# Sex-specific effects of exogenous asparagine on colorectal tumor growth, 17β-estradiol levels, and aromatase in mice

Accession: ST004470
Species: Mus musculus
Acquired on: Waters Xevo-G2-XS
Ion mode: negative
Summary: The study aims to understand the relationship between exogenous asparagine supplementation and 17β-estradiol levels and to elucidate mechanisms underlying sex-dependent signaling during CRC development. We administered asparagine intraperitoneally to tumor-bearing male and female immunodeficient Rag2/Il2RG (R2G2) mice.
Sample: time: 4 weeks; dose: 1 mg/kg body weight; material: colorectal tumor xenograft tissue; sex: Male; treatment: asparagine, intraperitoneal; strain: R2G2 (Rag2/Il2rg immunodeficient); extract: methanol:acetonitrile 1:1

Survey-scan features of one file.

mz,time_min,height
999.611,2.30,8.9e2
957.587,2.30,8.7e2
720.494,2.30,5.9e3
871.597,2.30,5.0e3
392.287,2.30,3.8e3
896.600,2.30,3.8e3
808.614,2.30,1.9e3
265.143,2.30,1.6e3
329.231,2.30,1.4e3
930.582,2.30,1.4e3
215.073,2.30,1.1e3
1172.839,2.30,8.2e2
304.234,2.30,7.2e2
882.613,2.31,4.6e3
713.993,2.31,1.4e3
823.594,2.31,1.4e3
968.594,2.31,9.3e2
233.151,2.31,1.7e3
933.571,2.31,1.1e3
955.584,2.31,1.0e3
947.579,2.31,1.0e3
989.632,2.31,7.9e2
797.583,2.32,2.1e3
976.629,2.32,1.0e3
559.301,2.32,1.7e3
782.600,2.33,2.3e3
171.100,2.33,1.4e3
952.641,2.33,1.2e3
284.267,2.33,1.1e3
974.585,2.33,1.0e3
796.578,2.33,5.1e3
871.610,2.33,4.5e3
962.608,2.33,1.0e3
954.668,2.33,9.7e2
1174.852,2.33,8.4e2
1176.873,2.33,8.0e2
755.573,2.34,3.4e3
265.147,2.34,1.5e3
696.494,2.34,1.3e3
929.647,2.34,1.2e3
906.571,2.34,1.1e3
955.672,2.34,1.1e3
694.478,2.34,9.9e2
944.696,2.34,8.8e2
760.540,2.34,4.2e3
756.582,2.34,3.4e3
483.269,2.34,2.7e3
216.999,2.34,2.6e3
902.637,2.34,1.5e3
537.319,2.34,9.8e2
959.611,2.34,9.6e2
987.631,2.34,8.0e2
159.101,2.35,4.9e3
784.585,2.35,1.4e3
848.598,2.35,6.1e3
736.494,2.35,4.6e3
900.607,2.35,2.3e3
1148.846,2.35,1.3e3
929.662,2.35,1.2e3
1104.276,2.35,7.2e2
798.530,2.36,3.1e3
950.604,2.36,9.2e2
823.569,2.37,1.5e3
512.309,2.37,1.2e3
233.154,2.37,1.8e3
512.302,2.37,1.2e3
861.633,2.37,1.0e3
803.070,2.38,1.4e3
945.581,2.38,8.4e2
480.306,2.38,9.4e2
916.646,2.39,1.9e3
914.612,2.39,1.8e3
934.584,2.39,1.3e3
918.676,2.39,1.0e3
1057.594,2.39,7.3e2
822.568,2.39,4.4e3
742.813,2.39,2.8e3
129.054,2.39,2.0e3
882.559,2.39,1.8e3
932.586,2.39,1.4e3
113.059,2.39,1.4e3
864.569,2.39,1.3e3
808.591,2.40,2.0e3
734.531,2.40,1.4e3
776.826,2.40,1.0e3
982.624,2.40,9.0e2
872.562,2.40,3.5e3
912.597,2.40,1.2e3
942.648,2.40,9.1e2
735.525,2.40,7.8e2
895.543,2.41,1.4e3
211.096,2.41,1.3e3
885.572,2.41,3.2e3
758.565,2.41,2.0e3
579.386,2.41,1.3e3
284.267,2.41,1.1e3
953.569,2.41,1.0e3
949.587,2.41,9.5e2
964.603,2.41,7.3e2
927.552,2.42,3.6e3
